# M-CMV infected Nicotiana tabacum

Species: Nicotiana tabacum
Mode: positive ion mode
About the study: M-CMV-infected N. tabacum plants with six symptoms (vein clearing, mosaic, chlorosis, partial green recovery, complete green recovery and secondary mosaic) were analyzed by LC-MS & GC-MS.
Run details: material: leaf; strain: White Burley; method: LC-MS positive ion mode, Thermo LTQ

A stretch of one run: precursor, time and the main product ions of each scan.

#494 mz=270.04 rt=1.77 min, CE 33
253.04 999

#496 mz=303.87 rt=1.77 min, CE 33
140.91 139
182.08 29
185.08 110
199.04 276
216.16 52
228.11 299
229.10 35
285.35 93
286.15 196
286.95 999

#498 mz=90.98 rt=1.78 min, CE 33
61.92 35
90.93 999

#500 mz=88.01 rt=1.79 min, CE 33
71.00 7
87.94 999

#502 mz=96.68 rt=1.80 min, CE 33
95.95 459
96.96 999

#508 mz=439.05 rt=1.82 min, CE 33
174.16 102
220.09 999

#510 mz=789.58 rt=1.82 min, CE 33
627.61 301
628.72 101
706.51 985
707.56 387
732.58 999
733.69 364
746.55 195
747.59 101
758.68 80
771.69 61

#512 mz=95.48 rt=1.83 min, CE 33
67.97 999

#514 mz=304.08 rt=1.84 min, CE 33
110.97 35
199.05 267
228.05 22
285.65 24
286.34 233
287.01 999

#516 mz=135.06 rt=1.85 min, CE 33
88.92 999
134.97 109

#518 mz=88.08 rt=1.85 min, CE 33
70.90 7
87.92 999

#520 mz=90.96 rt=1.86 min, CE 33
57.92 10
71.92 11
72.95 10
90.86 999

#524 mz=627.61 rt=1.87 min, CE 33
188.14 94
211.14 140
219.18 999
220.30 91
285.26 126
544.57 766
545.57 196
570.38 919
571.55 256
584.58 233

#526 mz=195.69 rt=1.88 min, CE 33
88.93 34
133.04 23
163.10 437
163.94 999
177.04 130
177.98 91
179.00 59
181.54 67

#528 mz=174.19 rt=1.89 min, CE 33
126.14 111
127.09 623
128.09 999
156.13 53
157.08 70

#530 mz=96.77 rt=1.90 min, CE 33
95.93 478
96.93 999

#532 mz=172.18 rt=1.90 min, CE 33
124.01 54
125.03 379
125.97 999
126.95 785
154.02 33
154.97 58
156.09 33

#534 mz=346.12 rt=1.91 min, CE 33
125.94 36
127.07 44
128.00 42
172.14 884
173.12 813
174.13 999
175.24 36

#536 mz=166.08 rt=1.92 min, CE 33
120.01 999
148.97 47

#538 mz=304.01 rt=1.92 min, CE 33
110.94 33
199.10 248
215.16 46
270.92 27
272.08 21
285.49 40
286.33 217
287.01 999

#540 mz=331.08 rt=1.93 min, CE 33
119.91 86
166.00 999

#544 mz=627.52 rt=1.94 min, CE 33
187.99 141
219.18 999
220.14 135
465.54 90
544.41 780
545.48 242
570.52 926
571.58 282
584.51 180
596.52 69

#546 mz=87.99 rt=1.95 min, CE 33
70.96 7
87.97 999

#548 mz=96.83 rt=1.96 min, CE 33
54.91 5
96.81 999

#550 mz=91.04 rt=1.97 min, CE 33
58.00 4
71.98 11
73.02 7
73.97 2
90.81 999

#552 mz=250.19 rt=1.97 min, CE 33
135.99 999
136.99 70
232.12 28

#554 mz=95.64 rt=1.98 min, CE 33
67.01 16
68.01 6
95.91 999

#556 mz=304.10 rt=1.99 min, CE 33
199.07 187
215.15 33
285.49 24
286.76 999

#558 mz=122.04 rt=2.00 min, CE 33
104.83 999
122.02 283

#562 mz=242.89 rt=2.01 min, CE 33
105.04 55
121.95 999
196.17 50

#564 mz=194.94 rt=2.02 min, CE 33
104.94 61
122.05 999
135.00 44
147.99 31
153.07 30
161.92 136
162.96 228
167.19 27
176.16 63
177.11 161

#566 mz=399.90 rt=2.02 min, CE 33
121.99 999
148.98 30
204.87 22
279.06 297

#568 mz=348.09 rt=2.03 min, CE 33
125.01 22
169.00 999
180.09 90
313.15 70
329.24 142
330.22 70
330.85 296

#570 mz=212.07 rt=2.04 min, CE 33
193.04 47
194.00 67
195.12 999

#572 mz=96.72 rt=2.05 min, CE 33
95.90 494
96.90 999

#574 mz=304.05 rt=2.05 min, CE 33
111.06 24
121.99 28
199.15 280
286.39 313
287.00 999
294.42 23

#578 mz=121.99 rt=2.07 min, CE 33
104.93 999
122.00 273

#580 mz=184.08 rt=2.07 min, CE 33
104.98 27
124.00 204
154.95 23
165.06 48
166.32 139
167.00 999
167.91 50

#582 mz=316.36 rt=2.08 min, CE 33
159.02 32
176.05 139
184.20 42
216.13 999
217.23 107
260.17 53

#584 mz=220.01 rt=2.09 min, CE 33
71.88 23
89.86 348
115.99 37
174.25 41
184.00 226
202.14 999

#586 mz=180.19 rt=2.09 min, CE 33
107.04 43
122.04 70
131.95 32
132.88 271
133.99 337
134.99 89
160.96 57
162.23 224
162.99 999
180.24 34

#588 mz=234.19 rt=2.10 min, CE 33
216.05 999
217.15 46

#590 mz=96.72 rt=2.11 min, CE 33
68.99 6
96.96 999

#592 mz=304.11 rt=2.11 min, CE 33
111.03 26
199.04 259
286.24 232
286.94 999

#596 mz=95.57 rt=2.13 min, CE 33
94.96 999
95.97 775

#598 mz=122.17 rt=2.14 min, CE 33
104.95 999
121.98 352

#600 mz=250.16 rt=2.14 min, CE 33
83.94 999
135.99 121

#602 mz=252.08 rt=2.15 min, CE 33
81.98 34
83.94 999
84.97 583
104.87 27
135.99 68
136.90 76
139.09 27
220.05 33
233.14 37
234.92 810

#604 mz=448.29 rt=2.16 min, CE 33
259.24 999
260.34 164
277.28 114
284.26 410
301.19 819
302.19 325
319.25 359
406.27 570
430.40 620
431.35 220

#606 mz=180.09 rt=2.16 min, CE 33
132.08 39
133.03 207
134.06 164
135.19 33
146.82 23
148.03 24
151.06 27
161.03 55
162.16 81
163.09 999

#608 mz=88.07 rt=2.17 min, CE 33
86.97 66
87.94 999

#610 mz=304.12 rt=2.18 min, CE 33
111.04 26
199.08 198
285.76 45
286.79 999

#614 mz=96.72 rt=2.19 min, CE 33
69.05 6
96.85 999

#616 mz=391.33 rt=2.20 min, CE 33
148.88 392
162.08 158
166.98 95
188.08 95
219.24 999
220.20 126
278.91 99
308.28 56
334.33 51
373.29 44

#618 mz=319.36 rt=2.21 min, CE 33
259.22 26
277.20 999
278.17 150
284.17 486
285.07 79
301.25 193
302.21 467
303.22 85

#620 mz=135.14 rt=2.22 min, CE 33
88.94 999
107.05 21
116.93 28
135.14 245

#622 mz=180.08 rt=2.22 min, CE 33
131.90 35
133.05 187
134.01 164
135.04 41
146.87 25
148.04 30
151.07 30
160.94 56
161.94 71
163.02 999

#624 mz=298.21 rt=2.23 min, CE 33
118.97 25
163.01 67
279.51 24
280.91 999

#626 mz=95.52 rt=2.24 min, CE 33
66.98 999

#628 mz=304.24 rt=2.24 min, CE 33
110.99 21
184.98 21
198.96 205
285.48 24
286.39 185
286.99 999

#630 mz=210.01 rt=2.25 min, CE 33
191.20 323
192.18 999
193.11 450

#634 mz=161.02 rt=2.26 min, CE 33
143.98 999

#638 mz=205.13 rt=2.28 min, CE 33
186.09 27
187.09 77
188.11 999

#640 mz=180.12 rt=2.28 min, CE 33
132.03 44
133.04 247
134.11 258
134.98 51
147.88 28
151.11 36
152.10 24
161.06 56
162.22 98
163.12 999

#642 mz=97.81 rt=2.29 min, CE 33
54.91 9
68.85 38
70.01 8
97.97 999

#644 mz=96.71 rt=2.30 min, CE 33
54.90 6
68.93 6
96.99 999

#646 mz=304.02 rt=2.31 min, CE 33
111.08 21
199.10 226
285.28 21
285.90 40
286.95 999

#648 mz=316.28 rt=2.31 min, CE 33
101.99 999
103.04 48
114.91 37
123.00 310
124.00 30
128.13 47
133.01 33
184.15 83
255.03 41

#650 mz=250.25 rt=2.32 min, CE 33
135.95 999
137.07 71
174.15 30
232.16 87
233.22 55

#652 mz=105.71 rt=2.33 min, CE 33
72.90 45
88.03 49
89.00 33
105.89 999

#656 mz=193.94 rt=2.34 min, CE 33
87.96 31
135.06 81
159.01 412
160.82 59
161.91 196
165.14 32
166.05 38
175.15 156
176.33 414
177.01 999

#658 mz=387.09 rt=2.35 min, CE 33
130.11 24
174.13 224
189.99 377
322.94 26
350.37 32
351.06 57
351.90 999
368.18 30
369.39 63
370.25 40

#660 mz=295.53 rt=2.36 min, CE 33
193.26 132
207.13 64
223.58 999
224.37 53
250.18 123
251.03 187
261.73 406
276.53 220
277.20 626
278.14 145

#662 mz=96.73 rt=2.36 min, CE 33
95.86 623
96.89 999

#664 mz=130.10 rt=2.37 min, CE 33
74.03 28
130.11 999

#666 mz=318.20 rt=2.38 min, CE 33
121.07 51
179.14 58
180.01 60
187.06 167
204.98 724
229.10 315
247.01 626
265.04 999
300.23 84
300.92 707

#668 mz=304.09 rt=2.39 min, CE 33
111.08 25
173.09 44
199.00 223
285.85 73
286.87 999

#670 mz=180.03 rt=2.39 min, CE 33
132.11 42
132.99 131
134.01 229
134.91 42
147.99 27
151.01 24
152.06 57
161.06 55
163.00 999
180.07 25

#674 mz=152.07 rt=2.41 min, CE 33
88.92 20
106.89 29
108.97 24
123.00 442
124.01 93
133.08 59
134.93 999
135.93 27
152.03 87

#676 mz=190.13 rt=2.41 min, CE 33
155.01 25
172.96 999

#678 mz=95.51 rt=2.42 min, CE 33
94.88 999
95.80 831

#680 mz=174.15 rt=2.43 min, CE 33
71.88 59
99.96 253
113.95 159
117.95 699
119.12 41
128.10 43
130.02 40
156.17 359
157.04 173
174.07 999

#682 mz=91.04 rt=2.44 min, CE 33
89.94 999
90.85 657

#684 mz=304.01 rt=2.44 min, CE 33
111.02 22
199.09 250
285.63 44
286.23 103
286.87 999

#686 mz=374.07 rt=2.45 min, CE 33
176.95 212
179.94 35
195.05 999
356.79 72
364.47 20

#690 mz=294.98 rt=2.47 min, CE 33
193.09 34
197.94 48
223.61 206
233.01 22
250.27 33
251.00 39
262.06 36
276.49 71
277.29 241
277.99 999

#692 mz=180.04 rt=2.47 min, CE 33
131.92 30
132.97 172
133.92 129
134.95 31
147.01 34
148.11 28
151.09 33
161.09 48
162.94 999
180.07 22

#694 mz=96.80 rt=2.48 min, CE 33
69.01 7
96.90 999

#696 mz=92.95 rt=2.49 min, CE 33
57.03 6
60.95 40
61.73 16
74.97 12
93.03 999

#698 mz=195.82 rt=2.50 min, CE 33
163.24 342
163.95 999
177.06 76
178.09 68
179.04 48
181.79 52

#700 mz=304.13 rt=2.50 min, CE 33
111.04 27
199.14 220
286.20 167
286.87 999

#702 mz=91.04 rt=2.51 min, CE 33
89.92 999
90.90 621

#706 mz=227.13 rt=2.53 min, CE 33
113.96 999
209.00 28

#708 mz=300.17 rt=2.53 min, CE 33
283.21 999

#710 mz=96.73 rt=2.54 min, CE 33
78.95 6
96.96 999

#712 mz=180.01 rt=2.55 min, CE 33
122.02 52
131.99 55
132.95 192
134.04 118
135.99 61
146.98 33
161.02 62
162.03 60
162.99 999
163.99 99

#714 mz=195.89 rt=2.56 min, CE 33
163.14 270
164.01 999
177.02 60
177.94 65
179.01 65
181.62 67

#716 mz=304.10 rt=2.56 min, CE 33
111.03 22
199.04 212
285.26 23
286.14 77
286.78 999

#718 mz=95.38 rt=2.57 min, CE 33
62.97 25
93.86 999

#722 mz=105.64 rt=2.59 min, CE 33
72.89 52
86.96 52
87.98 77
88.95 56
105.85 999
